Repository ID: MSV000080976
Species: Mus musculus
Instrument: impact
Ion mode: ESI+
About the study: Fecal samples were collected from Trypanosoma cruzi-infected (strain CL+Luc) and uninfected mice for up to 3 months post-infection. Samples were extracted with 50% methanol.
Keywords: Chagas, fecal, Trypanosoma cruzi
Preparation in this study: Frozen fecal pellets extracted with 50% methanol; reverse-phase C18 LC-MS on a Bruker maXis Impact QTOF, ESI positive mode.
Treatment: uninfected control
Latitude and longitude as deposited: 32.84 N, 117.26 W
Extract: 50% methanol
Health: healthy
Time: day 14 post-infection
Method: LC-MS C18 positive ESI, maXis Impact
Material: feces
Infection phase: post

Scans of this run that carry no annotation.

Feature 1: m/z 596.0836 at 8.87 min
    594.377 (296)
    581.353 (292)
    567.332 (581)
    509.296 (281)
    505.333 (313)
    451.250 (446)
    447.292 (771)
    393.208 (554)
    389.251 (673)
    331.210 (314)
    313.200 (362)
    233.176 (222)
    177.113 (227)
    175.134 (770)
    157.126 (435)
    133.089 (718)
    117.095 (1000)
    115.077 (275)
    108.089 (236)
    99.083 (327)
    89.063 (290)
    87.047 (516)

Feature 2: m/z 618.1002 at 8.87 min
    616.396 (376)
    616.062 (773)
    615.725 (1000)
    615.391 (828)
    611.365 (346)
    596.395 (336)
    596.056 (278)
    564.378 (208)
    563.376 (204)
    558.013 (194)
    540.004 (437)
    505.339 (281)
    477.988 (190)
    447.291 (408)
    437.237 (237)
    389.252 (509)
    331.210 (196)
    233.177 (273)
    175.136 (454)
    133.088 (215)
    117.094 (395)
    87.047 (210)

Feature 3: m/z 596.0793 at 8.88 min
    568.339 (201)
    567.338 (357)
    563.373 (306)
    509.289 (512)
    505.336 (500)
    451.256 (328)
    447.292 (644)
    393.213 (448)
    389.247 (497)
    371.238 (198)
    349.181 (198)
    233.178 (320)
    177.116 (204)
    175.135 (505)
    157.124 (296)
    133.088 (401)
    117.094 (1000)
    115.078 (414)
    108.088 (317)
    99.083 (482)
    89.065 (222)
    87.048 (256)

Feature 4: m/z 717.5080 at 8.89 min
    714.477 (212)
    680.422 (199)
    679.429 (441)
    659.765 (217)
    659.106 (163)
    658.774 (177)
    621.384 (275)
    563.343 (487)
    505.297 (430)
    447.287 (328)
    447.255 (578)
    389.250 (276)
    389.216 (345)
    233.178 (278)
    175.135 (591)
    157.125 (374)
    133.088 (200)
    117.093 (1000)
    117.058 (418)
    115.078 (543)
    99.084 (506)
    87.048 (274)

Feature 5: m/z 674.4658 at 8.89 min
    672.744 (115)
    672.460 (100)
    672.406 (98)
    672.096 (59)
    671.963 (183)
    671.750 (50)
    671.457 (582)
    671.196 (50)
    670.956 (1000)
    670.462 (75)
    641.433 (48)
    615.077 (78)
    614.751 (63)
    389.231 (46)
    233.176 (54)
    175.136 (124)
    144.080 (49)
    133.087 (89)
    117.094 (157)
    99.083 (65)
    89.065 (71)
    87.049 (49)

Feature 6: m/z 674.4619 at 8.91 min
    672.744 (124)
    672.456 (101)
    672.408 (199)
    671.961 (331)
    671.761 (78)
    671.463 (689)
    670.958 (1000)
    670.449 (65)
    659.436 (64)
    615.414 (67)
    615.084 (98)
    614.747 (103)
    477.301 (84)
    447.290 (68)
    177.114 (98)
    175.136 (121)
    133.090 (135)
    117.095 (249)
    115.079 (78)
    99.084 (146)
    89.063 (138)
    87.048 (89)

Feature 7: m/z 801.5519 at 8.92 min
    781.508 (228)
    745.187 (235)
    744.845 (272)
    535.314 (275)
    505.337 (370)
    475.306 (249)
    447.298 (295)
    419.232 (240)
    417.265 (259)
    405.248 (209)
    389.253 (344)
    291.219 (209)
    233.177 (518)
    186.126 (301)
    175.136 (1000)
    157.125 (520)
    137.111 (233)
    117.094 (911)
    115.079 (305)
    108.089 (563)
    99.085 (387)
    87.048 (272)

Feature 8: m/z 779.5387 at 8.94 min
    723.452 (225)
    679.454 (242)
    665.405 (206)
    607.371 (226)
    563.379 (233)
    505.338 (208)
    447.295 (298)
    389.250 (245)
    331.212 (327)
    291.217 (190)
    233.178 (656)
    186.126 (264)
    175.136 (938)
    166.133 (187)
    157.126 (486)
    137.110 (320)
    117.094 (1000)
    115.079 (531)
    108.089 (456)
    103.043 (225)
    99.084 (429)
    87.048 (349)

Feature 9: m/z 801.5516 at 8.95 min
    752.498 (251)
    745.516 (309)
    745.178 (438)
    744.844 (463)
    737.501 (316)
    593.349 (298)
    505.337 (352)
    447.297 (338)
    446.290 (299)
    389.256 (403)
    331.213 (263)
    233.177 (708)
    186.125 (268)
    175.136 (893)
    157.126 (571)
    157.106 (255)
    117.094 (1000)
    115.080 (359)
    108.089 (287)
    103.044 (343)
    99.084 (379)
    87.049 (346)

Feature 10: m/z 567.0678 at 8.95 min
    563.376 (419)
    537.318 (439)
    505.338 (586)
    480.292 (273)
    479.284 (566)
    447.295 (852)
    429.283 (325)
    421.241 (643)
    389.252 (748)
    371.244 (443)
    363.201 (439)
    331.211 (379)
    313.200 (534)
    305.160 (443)
    273.166 (286)
    233.177 (291)
    175.136 (458)
    133.091 (579)
    117.095 (1000)
    115.080 (495)
    108.095 (271)
    87.049 (466)

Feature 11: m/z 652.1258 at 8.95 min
    650.417 (245)
    650.086 (527)
    649.754 (1000)
    649.419 (810)
    649.192 (70)
    648.951 (50)
    648.690 (82)
    447.284 (46)
    393.209 (43)
    389.243 (44)
    347.208 (44)
    313.201 (42)
    233.179 (46)
    175.136 (118)
    157.125 (92)
    133.090 (145)
    117.094 (166)
    115.078 (56)
    108.090 (58)
    99.084 (55)
    89.064 (50)
    87.049 (59)

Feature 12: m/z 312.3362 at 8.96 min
    167.041 (128)
    154.053 (121)
    122.062 (109)
    88.080 (1000)

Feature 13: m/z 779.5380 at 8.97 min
    777.536 (184)
    737.501 (187)
    723.460 (206)
    723.142 (255)
    505.333 (295)
    447.296 (332)
    433.239 (201)
    389.247 (283)
    233.180 (291)
    186.126 (361)
    175.135 (800)
    166.132 (240)
    157.126 (416)
    157.106 (177)
    137.110 (371)
    117.094 (1000)
    115.078 (377)
    108.090 (521)
    99.084 (271)
    89.064 (176)
    87.048 (337)
    81.035 (233)

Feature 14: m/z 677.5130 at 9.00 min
    675.783 (31)
    675.446 (127)
    675.112 (329)
    674.778 (625)
    674.442 (1000)
    674.108 (641)
    659.769 (30)
    233.177 (63)
    175.136 (111)
    157.125 (79)
    133.089 (46)
    117.094 (126)
    115.078 (90)
    108.090 (89)
    99.084 (82)
    87.048 (86)

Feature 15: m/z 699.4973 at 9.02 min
    696.219 (247)
    679.459 (467)
    645.094 (530)
    644.757 (430)
    622.425 (247)
    621.418 (466)
    563.375 (586)
    505.336 (659)
    447.294 (768)
    389.253 (714)
    371.243 (263)
    313.200 (275)
    233.177 (445)
    186.127 (296)
    175.136 (923)
    157.123 (394)
    157.109 (296)
    133.089 (363)
    117.094 (1000)
    115.079 (371)
    99.084 (287)
    87.048 (397)

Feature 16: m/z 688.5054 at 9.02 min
    686.449 (247)
    680.467 (202)
    679.462 (548)
    622.420 (214)
    621.420 (532)
    564.381 (228)
    563.376 (618)
    506.337 (245)
    505.333 (781)
    447.294 (1000)
    389.251 (770)
    371.245 (223)
    331.211 (407)
    313.198 (261)
    233.176 (383)
    186.127 (264)
    175.135 (704)
    157.125 (294)
    133.089 (200)
    117.095 (992)
    115.079 (272)
    99.084 (231)

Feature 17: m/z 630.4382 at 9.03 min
    628.903 (253)
    628.652 (401)
    628.397 (442)
    611.364 (483)
    563.382 (438)
    553.321 (307)
    505.334 (442)
    447.291 (471)
    437.236 (422)
    415.263 (214)
    389.249 (413)
    331.211 (270)
    233.177 (255)
    177.116 (222)
    175.135 (680)
    157.126 (404)
    133.089 (564)
    117.094 (1000)
    115.080 (290)
    108.090 (293)
    99.085 (301)
    87.048 (442)

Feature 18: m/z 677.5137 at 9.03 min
    675.448 (95)
    675.112 (248)
    674.776 (470)
    674.440 (1000)
    674.109 (557)
    667.418 (50)
    630.414 (50)
    620.085 (50)
    619.756 (80)
    619.422 (54)
    447.291 (53)
    233.175 (111)
    175.136 (276)
    157.126 (215)
    137.109 (83)
    133.088 (111)
    117.094 (372)
    115.078 (184)
    108.089 (219)
    101.100 (70)
    99.084 (203)
    87.049 (249)

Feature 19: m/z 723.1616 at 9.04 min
    721.494 (1000)
    721.101 (70)
    720.988 (108)
    720.487 (155)
    669.107 (62)
    668.782 (87)
    668.442 (49)
    663.777 (83)
    663.444 (71)
    625.384 (51)
    404.245 (48)
    233.178 (123)
    177.115 (89)
    175.136 (255)
    157.126 (124)
    133.089 (91)
    117.094 (376)
    115.078 (176)
    108.089 (64)
    101.100 (49)
    99.084 (176)
    87.048 (145)

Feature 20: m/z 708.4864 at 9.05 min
    706.968 (1000)
    706.748 (80)
    706.466 (925)
    705.780 (89)
    705.443 (122)
    670.957 (219)
    670.456 (184)
    654.425 (120)
    654.100 (87)
    649.440 (96)
    648.765 (86)
    393.212 (83)
    389.248 (84)
    177.115 (132)
    175.138 (140)
    157.126 (82)
    144.080 (86)
    133.089 (265)
    117.095 (282)
    115.078 (125)
    99.085 (114)
    89.063 (83)

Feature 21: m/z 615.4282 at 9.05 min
    567.338 (499)
    563.373 (333)
    505.336 (415)
    451.250 (536)
    447.285 (475)
    393.212 (600)
    389.254 (597)
    357.070 (776)
    356.071 (911)
    355.071 (868)
    331.214 (367)
    299.063 (363)
    233.176 (404)
    224.065 (413)
    223.068 (533)
    175.136 (835)
    157.125 (378)
    133.090 (529)
    117.094 (1000)
    115.078 (338)
    99.085 (400)
    87.049 (370)

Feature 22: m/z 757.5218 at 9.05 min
    728.497 (307)
    709.470 (339)
    708.800 (312)
    708.464 (369)
    708.131 (281)
    651.427 (358)
    621.415 (314)
    593.387 (445)
    563.368 (298)
    505.333 (570)
    447.295 (547)
    419.258 (347)
    389.254 (613)
    361.222 (342)
    313.198 (292)
    233.177 (436)
    175.135 (828)
    157.125 (510)
    157.107 (296)
    117.094 (1000)
    115.081 (298)
    87.048 (363)

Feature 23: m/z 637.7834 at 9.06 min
    636.146 (521)
    635.746 (153)
    635.414 (380)
    635.148 (1000)
    635.077 (485)
    634.741 (558)
    634.153 (290)
    621.418 (162)
    615.405 (160)
    563.376 (162)
    505.335 (300)
    447.294 (298)
    389.252 (375)
    313.196 (163)
    233.176 (168)
    177.117 (248)
    175.135 (264)
    157.125 (197)
    133.088 (149)
    117.094 (348)
    115.079 (149)
    87.049 (225)

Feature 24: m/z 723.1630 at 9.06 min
    721.492 (1000)
    721.107 (156)
    720.986 (116)
    720.482 (189)
    668.761 (174)
    668.120 (110)
    664.116 (151)
    663.779 (203)
    663.444 (160)
    505.321 (122)
    447.292 (108)
    234.179 (100)
    233.177 (280)
    175.136 (514)
    157.124 (267)
    137.110 (109)
    133.089 (167)
    117.094 (792)
    115.079 (327)
    99.083 (206)
    87.048 (222)
    79.068 (94)

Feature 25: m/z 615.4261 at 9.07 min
    509.295 (463)
    505.335 (615)
    451.251 (399)
    447.295 (851)
    393.210 (494)
    389.249 (439)
    372.102 (386)
    357.072 (1000)
    356.073 (974)
    355.072 (943)
    299.064 (375)
    286.010 (415)
    285.011 (540)
    233.178 (458)
    223.065 (804)
    175.136 (541)
    157.124 (438)
    133.089 (482)
    117.093 (987)
    115.079 (437)
    99.083 (471)
    87.046 (400)

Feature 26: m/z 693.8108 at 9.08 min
    692.105 (277)
    691.443 (350)
    690.768 (281)
    639.748 (364)
    639.415 (340)
    634.426 (554)
    634.089 (474)
    621.416 (281)
    563.379 (274)
    505.331 (513)
    447.287 (524)
    393.207 (287)
    389.252 (386)
    177.116 (374)
    175.135 (572)
    157.125 (582)
    144.081 (341)
    133.088 (1000)
    117.093 (898)
    115.079 (494)
    99.083 (509)
    89.063 (313)

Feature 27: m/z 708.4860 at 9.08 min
    706.974 (1000)
    706.756 (170)
    706.464 (803)
    705.456 (149)
    670.458 (142)
    654.425 (144)
    653.775 (133)
    649.436 (202)
    649.102 (154)
    648.768 (415)
    623.397 (125)
    593.380 (135)
    563.382 (110)
    389.249 (164)
    177.113 (137)
    175.136 (333)
    133.088 (171)
    117.094 (320)
    115.078 (197)
    99.085 (183)
    89.064 (139)
    87.049 (205)

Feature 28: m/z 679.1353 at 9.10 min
    677.408 (199)
    677.078 (176)
    676.756 (200)
    676.424 (405)
    676.089 (268)
    619.418 (206)
    535.346 (198)
    505.340 (192)
    463.286 (181)
    393.213 (288)
    389.247 (239)
    233.179 (180)
    177.115 (334)
    175.135 (559)
    157.126 (378)
    144.079 (191)
    133.088 (494)
    117.094 (1000)
    115.079 (507)
    99.084 (384)
    89.063 (297)
    87.048 (469)

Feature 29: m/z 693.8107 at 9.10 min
    692.091 (613)
    691.453 (501)
    685.392 (354)
    679.462 (350)
    653.412 (386)
    639.417 (527)
    634.094 (407)
    579.365 (345)
    505.335 (331)
    491.307 (374)
    477.300 (397)
    447.291 (534)
    433.274 (416)
    233.176 (348)
    177.117 (404)
    175.134 (1000)
    157.125 (383)
    144.081 (405)
    133.089 (815)
    117.095 (771)
    99.084 (790)
    89.063 (645)

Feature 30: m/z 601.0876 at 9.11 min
    599.406 (561)
    598.903 (554)
    598.398 (797)
    581.351 (378)
    563.377 (399)
    523.307 (355)
    505.333 (545)
    447.291 (558)
    407.224 (370)
    389.251 (551)
    349.185 (369)
    313.201 (259)
    305.165 (247)
    233.177 (313)
    177.116 (283)
    175.136 (487)
    133.089 (494)
    117.094 (1000)
    115.080 (301)
    108.090 (261)
    99.083 (356)
    87.049 (382)

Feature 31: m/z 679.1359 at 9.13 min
    677.409 (349)
    676.760 (303)
    676.431 (463)
    676.095 (370)
    641.370 (261)
    625.077 (265)
    583.327 (288)
    563.379 (261)
    405.247 (322)
    389.248 (306)
    349.187 (283)
    233.176 (303)
    177.115 (347)
    175.137 (815)
    157.126 (572)
    133.089 (626)
    117.094 (1000)
    115.080 (366)
    108.090 (283)
    99.084 (507)
    89.064 (322)
    87.048 (488)

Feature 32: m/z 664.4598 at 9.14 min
    662.079 (328)
    661.751 (485)
    661.421 (639)
    639.396 (295)
    563.385 (388)
    551.334 (304)
    469.277 (327)
    465.262 (319)
    447.289 (597)
    435.257 (336)
    391.230 (370)
    389.254 (363)
    377.215 (438)
    349.177 (290)
    233.177 (452)
    175.134 (839)
    157.124 (549)
    133.089 (834)
    117.094 (1000)
    115.080 (451)
    99.083 (584)
    87.047 (509)

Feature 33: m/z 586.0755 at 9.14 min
    584.374 (226)
    563.380 (99)
    537.326 (135)
    505.335 (128)
    479.284 (112)
    447.296 (182)
    435.260 (90)
    421.243 (120)
    389.254 (207)
    313.202 (96)
    305.159 (105)
    302.158 (110)
    301.157 (1000)
    299.139 (124)
    288.147 (149)
    175.134 (141)
    157.126 (94)
    117.094 (300)
    115.078 (193)
    99.083 (147)
    89.065 (83)
    87.048 (108)

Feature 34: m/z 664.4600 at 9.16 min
    662.077 (315)
    661.753 (304)
    661.421 (278)
    655.386 (297)
    609.408 (269)
    597.347 (343)
    563.376 (243)
    505.333 (271)
    481.264 (369)
    447.288 (520)
    433.281 (255)
    389.248 (483)
    177.114 (489)
    175.135 (1000)
    157.126 (392)
    144.081 (242)
    133.089 (745)
    117.094 (1000)
    115.077 (365)
    99.083 (451)
    89.065 (298)
    87.047 (474)

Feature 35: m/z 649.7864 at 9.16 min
    647.428 (332)
    647.073 (445)
    646.738 (351)
    563.375 (211)
    505.325 (281)
    449.275 (363)
    447.294 (512)
    435.260 (228)
    391.233 (240)
    389.254 (376)
    233.177 (230)
    177.114 (417)
    175.135 (688)
    157.126 (280)
    133.089 (527)
    117.094 (1000)
    115.079 (331)
    108.089 (393)
    103.043 (209)
    99.084 (524)
    89.063 (307)
    87.048 (472)

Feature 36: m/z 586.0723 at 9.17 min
    584.376 (197)
    563.382 (244)
    537.325 (253)
    506.342 (132)
    505.330 (200)
    479.287 (153)
    447.290 (384)
    389.251 (310)
    377.217 (194)
    374.230 (120)
    371.236 (137)
    363.202 (245)
    331.209 (120)
    313.203 (149)
    301.156 (1000)
    175.134 (286)
    157.122 (162)
    157.103 (138)
    133.089 (150)
    117.094 (645)
    115.077 (174)
    87.047 (230)

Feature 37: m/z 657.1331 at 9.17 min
    655.423 (180)
    655.089 (291)
    654.759 (664)
    654.422 (899)
    654.171 (202)
    654.088 (1000)
    563.371 (132)
    462.279 (127)
    447.293 (214)
    389.252 (148)
    349.183 (102)
    233.177 (154)
    177.117 (140)
    175.134 (261)
    157.125 (111)
    144.079 (100)
    133.088 (314)
    117.094 (383)
    115.079 (117)
    99.085 (132)
    89.063 (117)
    87.047 (108)

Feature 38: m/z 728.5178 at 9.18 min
    679.458 (260)
    622.418 (203)
    621.420 (459)
    563.375 (486)
    505.334 (541)
    447.293 (577)
    389.254 (484)
    331.208 (230)
    313.206 (196)
    291.220 (160)
    233.178 (423)
    186.127 (243)
    177.116 (175)
    175.136 (817)
    157.124 (368)
    137.111 (161)
    133.088 (184)
    117.094 (1000)
    115.078 (348)
    108.090 (408)
    99.084 (365)
    87.048 (294)

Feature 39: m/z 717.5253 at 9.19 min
    679.462 (578)
    664.441 (281)
    664.101 (242)
    622.420 (216)
    621.417 (589)
    564.383 (237)
    563.379 (714)
    506.338 (265)
    505.334 (989)
    448.298 (257)
    447.293 (1000)
    389.252 (971)
    331.211 (300)
    313.201 (284)
    233.176 (283)
    186.126 (238)
    175.136 (726)
    157.127 (324)
    157.107 (212)
    117.094 (941)
    115.079 (245)
    99.085 (317)

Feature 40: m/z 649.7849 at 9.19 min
    647.416 (325)
    646.740 (232)
    611.364 (331)
    563.381 (346)
    553.324 (285)
    505.333 (338)
    447.291 (451)
    437.234 (392)
    393.213 (207)
    389.250 (310)
    313.202 (203)
    233.178 (362)
    177.115 (308)
    175.136 (676)
    157.126 (363)
    133.090 (595)
    117.094 (1000)
    115.079 (355)
    108.089 (269)
    99.085 (338)
    89.063 (330)
    87.047 (516)

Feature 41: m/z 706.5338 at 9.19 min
    704.450 (99)
    704.123 (253)
    703.793 (491)
    703.456 (992)
    703.122 (1000)
    702.787 (346)
    650.094 (98)
    649.763 (209)
    649.428 (351)
    291.219 (81)
    233.177 (287)
    177.115 (78)
    175.135 (424)
    166.130 (78)
    157.125 (321)
    137.110 (194)
    133.088 (143)
    117.094 (604)
    115.079 (410)
    108.089 (401)
    99.084 (266)
    87.048 (254)

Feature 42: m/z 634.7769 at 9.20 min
    633.148 (525)
    632.916 (267)
    632.657 (281)
    632.407 (911)
    632.158 (826)
    632.068 (472)
    631.905 (407)
    625.379 (300)
    563.374 (266)
    505.338 (352)
    447.291 (439)
    419.260 (265)
    389.252 (331)
    233.178 (468)
    175.136 (580)
    157.125 (446)
    133.089 (495)
    117.095 (1000)
    115.078 (586)
    99.084 (451)
    89.063 (385)
    87.047 (387)

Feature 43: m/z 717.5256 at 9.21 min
    714.137 (221)
    713.806 (335)
    680.463 (207)
    679.457 (438)
    664.436 (213)
    664.104 (214)
    622.421 (220)
    621.418 (554)
    563.375 (738)
    506.340 (283)
    505.334 (769)
    448.296 (205)
    447.293 (1000)
    389.253 (835)
    331.210 (324)
    313.200 (330)
    233.177 (284)
    175.136 (571)
    157.126 (247)
    117.094 (943)
    115.080 (338)
    99.084 (230)

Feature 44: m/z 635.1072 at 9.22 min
    633.146 (347)
    632.905 (411)
    632.659 (599)
    632.408 (961)
    632.158 (895)
    631.904 (721)
    625.380 (521)
    567.335 (373)
    563.372 (338)
    505.334 (417)
    447.292 (614)
    393.213 (523)
    389.253 (514)
    233.175 (391)
    177.115 (415)
    175.135 (639)
    157.127 (645)
    133.088 (504)
    117.094 (1000)
    115.080 (402)
    99.083 (440)
    87.049 (504)

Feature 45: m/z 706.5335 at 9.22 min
    704.126 (175)
    703.793 (322)
    703.457 (1000)
    703.123 (1000)
    702.791 (360)
    650.098 (253)
    649.765 (611)
    649.429 (570)
    447.280 (123)
    233.176 (341)
    177.114 (191)
    175.136 (873)
    166.092 (120)
    157.125 (488)
    137.110 (194)
    133.089 (298)
    117.094 (933)
    115.079 (387)
    108.089 (376)
    99.084 (380)
    89.064 (193)
    87.048 (443)

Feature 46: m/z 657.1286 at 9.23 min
    655.090 (363)
    654.756 (490)
    654.420 (1000)
    654.086 (973)
    635.420 (362)
    635.089 (485)
    634.756 (443)
    621.418 (377)
    563.373 (395)
    505.335 (474)
    491.301 (311)
    462.279 (318)
    447.292 (604)
    437.239 (304)
    433.258 (388)
    389.248 (494)
    331.212 (374)
    175.135 (653)
    157.124 (328)
    133.088 (312)
    117.094 (855)
    87.048 (306)

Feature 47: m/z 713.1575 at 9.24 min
    711.448 (211)
    679.460 (425)
    658.763 (210)
    621.413 (512)
    619.403 (202)
    564.379 (240)
    563.378 (652)
    505.335 (779)
    447.293 (788)
    445.277 (239)
    389.251 (778)
    331.211 (241)
    313.196 (195)
    233.175 (411)
    177.116 (318)
    175.134 (483)
    157.125 (390)
    133.089 (477)
    117.094 (1000)
    115.078 (514)
    99.085 (451)
    89.064 (289)

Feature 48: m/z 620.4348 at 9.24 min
    617.382 (247)
    581.356 (398)
    540.007 (644)
    537.325 (289)
    523.308 (521)
    505.338 (277)
    477.988 (356)
    447.292 (510)
    429.287 (278)
    407.229 (374)
    405.245 (246)
    389.251 (425)
    349.183 (422)
    177.117 (304)
    175.134 (636)
    157.125 (496)
    133.090 (567)
    117.094 (1000)
    115.079 (791)
    108.090 (342)
    99.083 (350)
    87.049 (434)

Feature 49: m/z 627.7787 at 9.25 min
    625.745 (271)
    625.407 (491)
    625.070 (1000)
    624.738 (889)
    621.415 (222)
    563.374 (325)
    505.333 (468)
    447.290 (584)
    418.262 (176)
    389.249 (345)
    349.186 (241)
    233.180 (162)
    177.116 (176)
    175.135 (495)
    157.124 (242)
    133.088 (214)
    117.094 (630)
    115.079 (230)
    108.089 (166)
    99.085 (203)
    89.064 (158)
    87.049 (267)

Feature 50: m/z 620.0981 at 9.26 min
    582.354 (280)
    581.345 (319)
    563.379 (406)
    540.005 (760)
    523.308 (326)
    505.334 (455)
    465.266 (454)
    447.296 (512)
    407.229 (458)
    389.253 (742)
    349.186 (542)
    233.178 (318)
    186.128 (253)
    177.113 (278)
    175.135 (703)
    157.124 (351)
    133.089 (560)
    117.094 (1000)
    115.078 (510)
    99.084 (730)
    89.063 (285)
    87.048 (457)

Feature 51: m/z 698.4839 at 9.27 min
    696.970 (207)
    696.722 (621)
    696.468 (1000)
    696.220 (1000)
    695.966 (791)
    695.766 (193)
    695.446 (344)
    644.093 (286)
    435.254 (193)
    393.208 (200)
    391.235 (210)
    349.186 (192)
    177.115 (327)
    175.135 (462)
    157.124 (208)
    133.089 (547)
    117.094 (622)
    115.079 (317)
    108.090 (215)
    99.083 (395)
    89.064 (236)
    87.047 (243)

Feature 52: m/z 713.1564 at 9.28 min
    709.478 (295)
    698.134 (295)
    679.460 (358)
    658.765 (303)
    621.414 (241)
    563.374 (321)
    505.334 (357)
    503.320 (275)
    447.293 (482)
    393.213 (256)
    389.251 (495)
    233.176 (422)
    186.125 (246)
    177.114 (260)
    175.136 (459)
    157.125 (541)
    144.081 (242)
    133.089 (392)
    117.095 (1000)
    115.078 (557)
    99.084 (519)
    87.047 (394)

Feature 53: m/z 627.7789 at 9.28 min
    625.737 (393)
    625.406 (631)
    625.073 (1000)
    624.738 (932)
    621.413 (303)
    563.370 (452)
    505.332 (721)
    476.293 (264)
    447.291 (838)
    418.259 (386)
    407.224 (388)
    389.248 (544)
    371.245 (319)
    349.184 (408)
    331.207 (314)
    313.202 (300)
    175.136 (702)
    157.126 (323)
    133.089 (266)
    117.094 (808)
    115.080 (425)
    99.083 (361)

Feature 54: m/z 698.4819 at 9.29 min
    696.972 (282)
    696.716 (446)
    696.464 (1000)
    696.219 (984)
    695.968 (731)
    695.774 (164)
    695.722 (181)
    695.464 (283)
    683.787 (151)
    639.384 (142)
    505.330 (149)
    389.251 (164)
    233.177 (168)
    177.115 (206)
    175.136 (347)
    157.126 (286)
    133.088 (408)
    117.094 (422)
    115.079 (223)
    99.085 (259)
    89.065 (241)
    87.048 (229)

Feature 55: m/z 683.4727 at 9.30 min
    681.714 (237)
    681.444 (743)
    681.101 (275)
    680.761 (398)
    680.455 (268)
    679.950 (244)
    628.764 (248)
    521.329 (236)
    493.300 (233)
    447.292 (390)
    410.257 (244)
    407.224 (230)
    177.118 (342)
    175.136 (677)
    157.126 (407)
    133.089 (570)
    117.095 (1000)
    115.078 (427)
    108.089 (245)
    99.084 (394)
    89.063 (385)
    87.048 (474)

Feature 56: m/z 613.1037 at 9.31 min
    610.730 (481)
    610.648 (260)
    610.397 (1000)
    610.146 (648)
    610.065 (615)
    609.890 (287)
    505.334 (303)
    454.285 (218)
    447.292 (406)
    425.263 (259)
    396.244 (252)
    389.251 (531)
    363.202 (230)
    331.209 (260)
    313.200 (230)
    233.178 (225)
    175.136 (372)
    157.125 (218)
    133.089 (323)
    117.095 (500)
    115.078 (263)
    99.083 (225)

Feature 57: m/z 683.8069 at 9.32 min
    681.704 (257)
    681.439 (606)
    681.091 (309)
    680.759 (332)
    629.095 (252)
    505.332 (261)
    477.298 (310)
    447.294 (299)
    391.237 (272)
    389.247 (257)
    363.202 (300)
    233.178 (388)
    177.115 (381)
    175.135 (756)
    157.124 (372)
    133.089 (824)
    117.094 (1000)
    115.079 (384)
    108.090 (300)
    99.084 (416)
    89.063 (447)
    87.048 (520)

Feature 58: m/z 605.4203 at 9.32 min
    603.409 (258)
    595.366 (292)
    563.379 (390)
    537.324 (452)
    505.333 (575)
    447.294 (834)
    432.269 (277)
    421.242 (406)
    389.251 (519)
    377.215 (261)
    371.244 (375)
    331.212 (393)
    233.175 (289)
    177.115 (281)
    175.136 (654)
    133.088 (490)
    117.094 (1000)
    115.079 (501)
    108.090 (390)
    99.083 (347)
    87.048 (597)
    79.070 (273)

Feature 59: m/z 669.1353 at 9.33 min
    667.427 (313)
    666.763 (365)
    666.419 (674)
    666.085 (524)
    621.406 (284)
    595.365 (317)
    507.315 (342)
    505.328 (390)
    447.288 (370)
    419.263 (281)
    405.249 (364)
    389.252 (344)
    177.116 (511)
    175.135 (821)
    157.125 (451)
    133.088 (982)
    117.095 (1000)
    115.078 (594)
    108.090 (303)
    99.084 (579)
    89.063 (667)
    87.048 (559)

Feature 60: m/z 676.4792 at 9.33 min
    674.774 (196)
    674.441 (290)
    674.104 (731)
    673.771 (976)
    673.433 (1000)
    620.411 (126)
    505.335 (91)
    491.315 (85)
    469.290 (86)
    447.290 (109)
    419.261 (86)
    389.246 (112)
    233.177 (97)
    177.115 (140)
    175.137 (207)
    157.126 (142)
    133.089 (136)
    117.094 (362)
    115.079 (113)
    99.084 (109)
    89.063 (100)
    87.049 (123)

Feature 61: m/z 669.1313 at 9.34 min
    667.429 (319)
    666.759 (368)
    666.428 (566)
    666.091 (363)
    563.380 (444)
    551.340 (323)
    505.331 (298)
    449.276 (305)
    447.289 (323)
    437.241 (413)
    435.258 (409)
    391.232 (332)
    233.179 (466)
    177.116 (607)
    175.136 (672)
    157.125 (663)
    133.089 (685)
    117.095 (1000)
    115.079 (784)
    99.084 (376)
    89.065 (417)
    87.049 (833)

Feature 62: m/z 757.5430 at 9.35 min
    737.501 (227)
    699.132 (176)
    698.800 (305)
    698.460 (458)
    698.127 (398)
    679.462 (243)
    621.420 (310)
    563.375 (342)
    505.335 (361)
    496.326 (165)
    447.293 (488)
    389.252 (396)
    233.177 (318)
    186.127 (189)
    175.135 (612)
    157.125 (291)
    133.089 (297)
    117.095 (1000)
    115.079 (395)
    108.090 (174)
    99.084 (354)
    87.049 (214)

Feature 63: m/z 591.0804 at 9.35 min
    588.380 (436)
    588.129 (736)
    587.885 (379)
    563.377 (351)
    505.338 (564)
    493.296 (277)
    449.267 (264)
    447.296 (741)
    435.261 (364)
    389.255 (549)
    377.220 (433)
    331.210 (284)
    319.174 (311)
    313.201 (295)
    233.181 (254)
    175.135 (265)
    157.122 (377)
    117.094 (1000)
    115.079 (431)
    108.090 (383)
    99.084 (359)
    87.047 (593)
